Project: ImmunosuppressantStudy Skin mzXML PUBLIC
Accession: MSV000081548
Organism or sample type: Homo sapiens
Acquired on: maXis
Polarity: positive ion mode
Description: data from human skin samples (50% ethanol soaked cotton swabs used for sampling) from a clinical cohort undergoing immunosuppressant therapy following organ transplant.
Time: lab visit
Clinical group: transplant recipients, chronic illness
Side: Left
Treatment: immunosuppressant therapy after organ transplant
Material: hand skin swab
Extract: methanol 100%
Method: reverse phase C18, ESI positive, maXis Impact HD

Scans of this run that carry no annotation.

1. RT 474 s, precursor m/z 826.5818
95.0512 5
99.0461 6
113.0600 6
117.0897 5
121.0751 7
125.0203 5
125.0648 5
133.0864 9
139.0751 5
151.1118 7
155.0725 10
177.1153 5
199.1002 5
199.1670 5
221.1436 6
227.1275 6
269.1494 5
283.2620 8
309.2780 7
311.2940 100
312.2964 15
313.3000 9
385.2373 5
403.2374 7
415.3413 5
422.3022 5
427.2890 5
467.2774 7
506.3932 7
510.3490 5
663.4835 6
822.5292 5
822.5969 6
823.3969 6
823.5834 7
824.5834 6

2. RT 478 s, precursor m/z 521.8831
115.0780 22
115.1142 74
117.0923 61
153.1284 27
173.1556 100
175.1327 24
184.0734 21
231.1947 44
232.1957 20
311.2208 24
331.2061 27
369.2641 24
371.2405 44
387.2708 33
427.2992 44
429.2829 52
445.3221 26
447.2973 22
505.3320 26
519.3633 27

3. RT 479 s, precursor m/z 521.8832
115.1135 32
117.0918 79
118.0947 14
173.1536 100
174.1574 22
175.1322 20
231.1958 22
233.1741 16
311.2208 23
313.1965 18
331.2078 16
369.2603 28
371.2400 50
387.2711 22
389.2516 19
427.3035 31
429.2822 33
445.3144 20
447.2924 23
485.3433 17
487.3263 15
505.3326 18

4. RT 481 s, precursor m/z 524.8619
115.1115 3
117.0906 2
173.1545 5
174.1588 2
209.1187 2
311.2191 3
331.2093 2
369.2610 3
370.2602 1
371.2406 3
387.2685 3
389.2489 2
427.3014 2
429.2796 3
430.2842 2
447.2917 2
505.3362 3
522.5936 3
524.8621 100

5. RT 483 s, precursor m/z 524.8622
117.0933 4
173.1536 5
191.1095 2
209.1187 2
311.2205 3
313.1964 2
314.2004 2
371.2421 4
372.2475 2
387.2740 3
389.2511 3
427.3047 2
429.2817 4
430.2819 2
446.3146 2
447.2971 3
485.3571 2
503.3546 2
504.3523 2
505.3376 4
522.5967 4
524.8621 100

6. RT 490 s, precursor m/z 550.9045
115.1130 37
117.0922 52
173.1543 100
174.1570 11
175.1328 18
177.1117 8
231.1963 26
233.1748 20
255.1546 9
311.2195 17
313.1975 14
369.2613 20
371.2393 26
372.2450 8
387.2708 17
389.2523 9
427.3042 16
429.2809 24
445.3119 11
447.2916 13
485.3456 14
487.3264 9
505.3347 11
543.3882 12
549.3777 11

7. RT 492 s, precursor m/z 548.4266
99.0822 5
115.0747 5
115.1124 36
117.0922 37
173.1538 100
174.1579 9
175.1341 12
231.1962 20
233.1757 22
245.1375 6
311.2181 16
313.1998 8
341.3026 5
369.2611 14
371.2403 16
387.2708 6
389.2494 6
427.3029 9
429.2822 17
445.3133 12
447.2907 11
485.3418 8
487.3218 9
503.3516 8
505.3337 9
543.3835 8
545.3660 6

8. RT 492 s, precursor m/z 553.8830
115.1134 2
117.0929 1
173.1545 3
174.1588 1
231.1967 1
255.1580 2
311.2194 1
331.2085 1
369.2629 2
371.2391 3
387.2727 1
389.2505 1
427.3018 1
429.2821 2
445.3083 2
447.2929 1
487.3208 1
503.3518 1
505.3314 1
543.3845 1
551.3899 2
553.8831 100

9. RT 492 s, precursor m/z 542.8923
115.0766 11
115.1126 44
116.1175 8
117.0922 66
118.0970 9
173.1539 100
174.1577 14
175.1354 28
227.1285 8
231.1948 19
233.1747 21
245.1393 8
311.2166 33
312.2267 12
329.2294 10
369.2611 29
371.2371 27
387.2712 28
388.2698 11
427.3030 17
429.2816 26
430.2894 8
445.3090 19
485.3486 34
486.3506 14
487.3206 17
503.3461 18
511.3944 16

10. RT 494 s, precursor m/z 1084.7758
115.1131 2
117.0904 1
117.1156 1
173.1548 3
174.1588 1
231.1955 1
617.4090 1
1080.8207 3
1081.8114 2
1084.7759 100

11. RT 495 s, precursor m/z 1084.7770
115.1157 4
116.1221 2
118.0939 2
141.0927 2
158.1241 2
173.1589 5
174.1564 4
193.1196 2
195.1061 2
219.8529 2
232.1380 2
239.1280 2
240.1483 2
283.2624 4
307.1158 2
311.3023 2
313.2684 2
383.2076 2
420.2218 2
421.2757 2
423.2031 2
425.2539 2
489.3386 2
519.2594 2
534.3747 2
573.4224 3
587.5571 2
617.3602 2
617.4448 3
638.4639 2
1063.8468 2
1080.8208 4
1081.7384 3
1081.8228 3
1082.8118 2
1084.7782 100

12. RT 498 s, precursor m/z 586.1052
113.0587 2
139.0759 3
149.0961 3
153.1310 3
157.0867 2
163.1095 3
167.1115 3
173.1286 3
183.1013 6
195.1452 2
237.1531 3
241.1103 4
293.1746 9
333.1696 10
337.1602 2
413.3757 2
433.3538 2
503.4717 3
546.8209 2
557.9899 2
568.1577 2
582.4023 18
582.9047 100
583.4048 93
583.9069 20
584.4069 7

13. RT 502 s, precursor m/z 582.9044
115.1126 2
117.0925 1
173.1536 4
174.1568 1
231.1966 1
311.2201 1
369.2634 1
371.2409 1
389.2505 1
427.3043 1
429.2823 1
445.3115 1
447.2925 1
485.3474 1
582.9042 100

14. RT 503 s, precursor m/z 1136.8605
101.0967 2
115.0766 3
115.1131 34
116.1165 4
117.0922 20
157.1233 3
159.1374 5
173.1545 100
174.1568 10
175.1338 11
189.1515 3
231.1956 27
232.1997 4
233.1754 9
289.2368 8
290.2407 2
291.2163 4
347.2774 3
1136.8599 52

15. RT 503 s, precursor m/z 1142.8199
115.1120 3
116.1170 1
173.1544 4
174.1573 3
175.1583 1
231.1977 2
232.2015 1
1138.8677 4
1139.8663 2
1140.8589 1
1142.8186 100

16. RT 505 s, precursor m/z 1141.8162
115.1131 8
116.1164 1
117.0896 3
118.0940 1
157.1242 1
159.1353 2
173.1532 8
174.1589 2
175.1357 2
232.1926 1
233.1762 1
236.0136 1
257.9790 1
284.2625 1
291.2196 1
329.2213 1
349.2643 1
479.3470 1
479.3749 1
480.3675 2
480.3992 1
483.3690 1
531.2079 1
533.2983 1
543.3983 1
606.4279 1
607.3831 1
633.4327 2
734.8640 1
830.0306 1
1111.9581 1
1136.8602 1
1137.8608 5
1138.8689 3
1139.8660 2
1141.8152 100

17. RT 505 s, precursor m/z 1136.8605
87.0440 8
101.0996 5
109.1027 4
115.1119 34
116.1149 6
117.0909 18
157.1222 5
159.1436 8
171.1299 3
172.1512 3
172.9347 3
173.1538 100
174.1581 12
175.1328 12
189.1509 5
227.1288 4
231.1960 30
232.1985 7
233.1704 13
234.1775 3
247.1899 5
289.2366 6
291.2171 6
315.2341 4
347.2241 3
347.2802 5
351.2060 3
397.2235 3
399.2304 3
407.2988 4
449.2206 4
685.4522 4
687.4533 3
948.5290 4
1119.8319 5
1136.8583 56

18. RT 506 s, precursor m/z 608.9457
115.1138 13
117.0905 48
123.1194 15
157.1251 16
171.1204 16
173.1539 100
175.1344 19
177.0901 12
177.1248 13
183.0998 15
193.1224 12
209.1167 12
231.1514 12
231.1940 37
233.1759 13
262.2537 32
289.2353 16
311.2156 12
331.2107 12
363.1133 13
369.2614 32
371.2415 14
387.2362 14
429.2794 28
487.3221 26
545.3641 14
562.4006 16
563.3848 12
601.4263 13
605.4427 12
606.4305 14

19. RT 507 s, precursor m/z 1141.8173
85.0636 6
97.1008 5
99.1067 7
115.1137 7
117.0906 10
155.1310 6
174.1610 9
177.1078 6
191.1790 7
203.1058 6
228.2616 5
231.1957 6
232.1794 7
233.1161 6
261.1134 6
263.1576 6
283.2695 6
290.8271 6
375.1806 5
389.2976 5
391.1938 6
431.2875 5
457.2588 6
473.2181 6
477.3594 6
533.3709 7
572.4471 6
631.4103 13
631.4628 7
633.4359 9
634.4417 6
635.4370 8
657.4551 6
887.4736 6
1138.8759 7
1141.8110 100

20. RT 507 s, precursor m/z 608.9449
87.0452 8
115.0765 9
115.1140 23
117.0912 43
173.1548 100
174.1583 13
175.1344 26
231.1957 19
232.1982 8
233.1753 19
255.1551 11
289.2364 12
291.2145 11
311.2209 15
369.2599 13
371.2430 19
372.2375 13
387.2697 14
427.3027 8
429.2823 23
485.3423 17
487.3259 14
503.3607 8
543.3881 14
561.3957 9

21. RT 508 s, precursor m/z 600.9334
101.0951 9
115.0748 11
115.1134 45
117.0922 73
118.0961 10
159.1380 8
173.1543 100
174.1578 9
175.1327 25
231.1955 26
233.1768 27
234.1792 11
255.1553 19
311.2193 21
313.1973 11
329.2345 10
331.2048 8
369.2617 11
371.2435 19
387.2732 17
427.3023 14
429.2804 42
430.2860 8
445.3113 29
485.3480 13
486.3507 8
487.3312 14
503.3524 17
543.3844 22
545.3664 13

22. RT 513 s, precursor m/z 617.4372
135.1206 10
136.1201 9
151.0801 10
173.1509 10
199.1181 9
207.1399 10
211.0989 14
221.1244 9
227.1272 12
233.1140 12
245.9456 10
261.1426 10
292.9125 10
331.2006 10
333.1666 43
334.1762 9
335.1791 12
345.2081 9
351.9787 11
359.1792 15
361.2083 20
362.2393 9
393.9729 18
410.3962 10
411.3615 12
413.9736 11
415.9748 9
416.9949 9
475.9999 12
478.2539 9
540.0071 22
558.0278 9
614.4394 16
615.3712 14
615.4234 28
617.4353 100

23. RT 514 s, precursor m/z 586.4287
87.0440 39
95.0533 36
97.0655 39
101.0589 34
105.0700 31
109.1021 46
111.0845 38
115.0767 48
117.0911 52
118.1005 31
121.1037 34
125.0951 62
129.0537 31
135.1218 36
139.0729 49
149.0979 88
153.0521 32
153.0916 46
159.1117 33
163.0756 31
165.0934 36
167.1071 58
183.1750 31
195.1001 63
213.1084 34
229.1606 49
237.2207 32
261.1490 33
275.1630 72
293.1766 100
301.1393 33
331.1786 34
344.2619 32
365.1998 32
397.3666 32
411.3674 59

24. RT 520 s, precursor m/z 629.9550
115.0754 11
115.1129 31
117.0919 62
118.0962 7
173.1540 100
174.1570 10
175.1335 22
231.1948 21
232.1988 6
233.1745 20
255.1550 8
289.2364 7
311.2198 21
313.1976 6
369.2610 23
370.2624 7
371.2404 21
372.2437 7
387.2707 15
427.3035 20
429.2811 22
430.2885 8
445.3111 15
446.3180 5
485.3465 13
487.3228 13
503.3514 11
543.3840 11
544.3945 5
545.3643 9
561.3965 13
601.4271 9
603.4124 5
617.4224 5
619.4389 8

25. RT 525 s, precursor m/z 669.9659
115.1124 5
117.0924 6
173.1540 11
174.1585 3
214.1578 2
231.1957 6
232.1974 2
311.2206 3
313.2010 1
331.2056 2
369.2621 3
371.2388 4
387.2715 3
417.2232 3
429.2833 4
445.3126 2
485.3410 2
487.3225 2
503.3541 2
561.3953 2
604.4194 2
619.4384 2
669.9659 100

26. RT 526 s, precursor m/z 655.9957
115.0768 22
115.1138 70
117.0922 43
137.0983 16
173.1548 100
174.1583 11
175.1333 36
181.0840 14
231.1942 23
233.1748 62
251.1918 13
255.1539 11
311.2197 18
313.2005 14
343.2252 22
369.2625 20
371.2424 13
387.2743 18
389.2468 15
399.2091 15
401.2321 16
402.2338 14
403.2492 11
422.3366 11
427.3058 19
429.2794 29
445.3107 12
449.3556 11
485.3425 21
487.3229 19
488.3302 12
503.3623 14
543.3788 22
603.4354 16
619.4337 12
653.4481 11

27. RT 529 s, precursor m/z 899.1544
115.0741 8
115.1131 21
117.0926 10
157.1244 13
173.1544 100
174.1547 10
175.1348 27
185.1323 17
214.1524 15
231.1957 51
233.1736 19
243.1739 14
249.2093 9
283.2654 15
289.2404 15
291.2221 12
313.1958 8
315.2870 10
369.2611 8
371.2375 10
387.2722 9
389.2731 12
427.3078 8
429.2849 16
441.2863 9
504.3609 8
505.3470 8
543.3969 9
545.3699 9
601.4333 8
621.4182 9
679.4630 8
795.5486 11
896.6979 8
897.6542 9
899.1559 11

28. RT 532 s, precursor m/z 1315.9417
101.0992 2
115.0773 1
115.1123 6
115.1328 1
116.1163 2
117.0949 4
118.0963 1
171.1403 2
173.1537 10
174.1597 2
175.1599 1
176.1397 1
188.1513 2
231.1955 4
232.2013 1
233.1728 2
234.1755 2
249.2045 2
269.2040 2
289.2324 2
350.1730 2
364.9714 2
475.3625 1
483.3851 1
536.3242 2
541.2192 2
665.5067 2
670.9827 2
792.5062 2
1085.7250 1
1304.1227 2
1310.9751 2
1311.9962 5
1312.9998 4
1313.9888 3
1315.9407 100

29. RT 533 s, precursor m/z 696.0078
101.0730 19
115.1129 33
117.0928 28
159.1395 11
173.1540 100
174.1556 30
175.1380 12
231.1971 39
233.1747 29
289.2405 12
311.2179 15
313.1960 13
347.2809 12
369.2582 12
371.2370 17
377.2286 13
387.2697 15
417.2157 10
427.3059 15
429.2853 23
445.3040 18
487.3272 12
496.8445 11
543.3821 11
544.3880 13
546.3599 11
601.4238 11
661.4468 12
669.4636 22
669.9741 16
693.4561 11
693.5240 20

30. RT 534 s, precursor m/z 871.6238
99.0801 26
115.0772 49
117.0906 100
127.0766 30
157.1226 59
175.1310 62
215.1422 28
215.1640 40
233.1727 96
245.1656 30
255.1549 25
283.2655 30
291.2191 25
313.1986 32
314.2027 29
331.2399 27
367.2701 23
389.2483 75
429.2788 54
447.2927 61
505.3304 82
506.3448 24
562.4178 25
563.3751 60
564.3765 25
621.4177 61
679.4564 63
680.4553 35
737.5016 56
738.5068 25
795.5386 40
796.5549 32
853.5894 46
867.6423 27
869.6214 43
871.6329 39

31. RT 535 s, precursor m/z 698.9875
115.1131 4
117.0922 3
173.1542 11
174.1581 2
185.1327 2
214.1555 2
231.1946 3
232.2002 1
311.2188 3
313.2001 1
369.2613 2
371.2409 3
387.2719 2
417.2240 1
427.2999 2
429.2823 3
445.3116 1
487.3242 2
503.3533 1
543.3860 2
561.3968 1
601.4254 1
659.4655 2
679.4586 1
698.9871 100

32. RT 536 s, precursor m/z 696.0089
115.1130 42
117.0923 30
159.1397 5
173.1544 100
174.1577 13
175.1328 15
185.1343 9
214.1555 10
231.1957 36
232.2000 8
233.1755 21
255.1566 5
289.2375 12
291.2173 6
311.2204 10
313.1994 5
347.2796 6
369.2607 10
371.2396 14
387.2719 7
427.3018 10
429.2827 17
445.3138 8
485.3432 6
487.3234 7
503.3543 5
543.3850 6
621.4160 6
659.4691 6
679.4601 5

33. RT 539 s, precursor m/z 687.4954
99.0821 3
115.0764 5
115.1129 30
116.1141 3
117.0922 45
159.1382 4
173.1543 100
174.1578 11
175.1340 17
231.1962 24
232.2010 4
233.1747 23
234.1777 4
255.1562 5
289.2364 6
311.2191 14
312.2227 4
313.1987 5
369.2607 12
370.2639 4
371.2401 17
372.2457 4
387.2703 9
427.3027 7
429.2795 14
445.3120 15
485.3437 9
486.3472 4
487.3242 8
503.3531 7
543.3856 7
544.3837 4
545.3643 6
561.3987 4
601.4292 6
659.4627 3

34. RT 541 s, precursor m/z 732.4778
100.1148 8
111.0395 4
115.0794 4
149.1283 4
175.1322 8
221.1423 4
223.0595 4
233.1794 4
250.2083 4
251.1370 4
258.1646 5
275.1736 4
278.1490 5
291.2037 4
309.2707 6
343.2390 4
361.2357 6
389.2348 5
405.0970 4
412.3600 5
419.2413 12
433.2169 5
439.3356 4
447.2804 5
463.2957 4
658.5790 4
689.4424 5
698.4194 5
698.4872 100
698.9852 66
699.4879 25
699.9968 20
700.4860 6
728.9963 6
729.5330 10
730.5234 7

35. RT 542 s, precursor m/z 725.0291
101.1001 11
115.1128 24
117.0909 17
137.0956 11
171.1393 10
173.1536 100
174.1584 10
175.1336 39
179.1083 11
231.1971 35
233.1744 54
256.1592 10
267.1549 17
289.2408 13
311.2217 19
347.2814 11
371.2419 12
405.3197 13
411.3640 11
427.3034 14
429.2809 13
445.3083 10
469.2898 17
471.3049 15
487.3223 13
505.3549 10
619.4399 16
698.4763 30
698.9954 23
721.4981 12

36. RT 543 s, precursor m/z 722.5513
115.1133 40
117.0926 45
157.1236 14
173.1545 69
174.1572 24
175.1345 46
185.1305 16
195.0988 12
231.1952 58
233.1747 59
234.1803 12
255.2294 15
277.1331 14
283.2630 100
284.2677 19
289.2333 12
347.2701 12
369.2610 15
371.2389 13
405.3250 13
411.3640 20
429.2840 13
443.3287 12
445.3111 14
459.2201 11
465.3482 14
564.3884 12
601.4323 14
603.4084 16
679.4496 13
719.5210 17
720.5369 23

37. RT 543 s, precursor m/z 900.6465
97.1028 21
115.0759 41
117.0934 86
157.1238 51
173.1550 21
175.1336 84
215.1424 24
233.1761 100
291.2163 35
292.2202 20
317.1689 28
331.2049 37
349.2554 21
350.2624 19
351.2174 21
371.2402 19
389.2495 46
409.2724 26
411.3640 22
429.2871 21
447.2926 68
448.2911 44
496.3274 26
505.3351 65
563.3813 54
564.3750 23
621.4149 40
622.4195 31
679.4579 51
737.5070 53
738.5019 26
795.5497 53
796.5486 26
853.5854 40
854.5908 32
897.6713 23

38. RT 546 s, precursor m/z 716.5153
101.0981 7
115.0753 7
115.1138 36
116.1163 5
117.0924 46
157.1256 8
173.1543 100
174.1574 16
175.1317 15
231.1958 30
232.1953 9
233.1183 5
233.1752 29
255.1576 14
261.1470 6
283.2637 11
289.2383 7
291.2166 8
311.2209 12
369.2589 10
371.2409 20
372.2472 6
387.2732 7
427.3035 8
429.2802 22
445.3122 15
485.3429 9
486.3492 8
487.3248 13
503.3515 6
543.3860 10
545.3674 8
561.3927 5
601.4285 9
603.4095 5
677.4780 7

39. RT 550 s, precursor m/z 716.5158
115.0761 4
115.1126 42
116.1155 5
117.0927 31
118.0950 4
173.1540 100
174.1567 21
175.1332 19
231.1954 20
232.1968 5
233.1755 21
234.1790 4
255.1564 6
283.2619 7
289.2378 9
291.2171 5
311.2175 11
313.2004 8
369.2616 17
371.2393 20
427.3034 6
429.2810 19
445.3139 5
485.3459 10
487.3214 8
503.3570 7
543.3846 7
544.3870 5
545.3624 8
559.3818 4
561.3960 7
601.4274 6
603.4068 4
620.4402 4
659.4702 7
677.4807 4

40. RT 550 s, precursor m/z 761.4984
94.0753 6
95.0532 5
100.1127 9
115.0730 5
173.1552 11
175.1332 14
213.0443 5
233.1726 11
235.1315 5
249.1050 5
249.1542 5
255.1580 5
283.2615 18
284.2657 6
297.2743 5
313.2038 7
352.8575 5
443.3058 5
463.3215 5
475.3041 6
481.3703 5
503.3033 5
645.4505 6
668.6595 5
727.4306 6
727.5075 100
727.6747 6
728.0082 92
728.5092 28
728.6312 5
729.0078 18
729.4914 7
757.5345 5
758.5114 6
758.5551 8
759.5445 17
